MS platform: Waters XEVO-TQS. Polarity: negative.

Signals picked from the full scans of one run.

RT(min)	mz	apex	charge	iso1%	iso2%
4.26	157.103	5.8e7	-	-	-
4.26	157.039	5.5e7	-	-	-
4.26	156.719	5.2e7	-	-	-
4.26	157.231	4.7e7	-	-	-
4.26	156.655	4.6e7	-	-	-
4.26	157.167	4.4e7	-	-	-
4.26	156.591	4.1e7	-	-	-
4.26	156.527	3.7e7	-	-	-
4.26	156.463	2.8e7	-	-	-
4.26	157.295	2.7e7	-	-	-
4.26	450.494	1.8e7	-	-	-
4.26	59.274	1.7e7	-	-	-
4.26	450.622	1.7e7	-	-	-
4.26	156.399	1.7e7	-	-	-
4.26	58.506	1.5e7	-	-	-
4.26	450.878	1.5e7	-	-	-
4.26	450.814	1.5e7	-	-	-
4.26	451.070	1.3e7	-	-	-
4.26	450.430	1.3e7	-	-	-
4.26	450.558	1.2e7	-	-	-
4.26	450.366	1.2e7	-	-	-
4.26	451.006	1.1e7	-	-	-
4.26	141.033	1.1e7	-	-	-
4.26	450.237	1.1e7	-	-	-
4.26	450.750	1.1e7	-	-	-
4.26	450.942	1.1e7	-	-	-
4.26	450.686	1.0e7	-	-	-
4.39	216.642	1.7e7	-	-	-
4.39	217.155	1.5e7	-	-	-
4.39	216.578	1.2e7	-	-	-
4.39	217.283	9.6e6	-	-	-
4.44	216.899	1.9e7	-	-	-
4.44	217.091	1.6e7	-	-	-
4.44	217.027	1.6e7	-	-	-
4.44	216.707	1.4e7	-	-	-
4.44	216.771	1.4e7	-	-	-
4.44	216.514	1.1e7	-	-	-
4.48	216.963	1.7e7	-	-	-
4.48	216.835	1.5e7	-	-	-
4.48	217.219	1.4e7	-	-	-
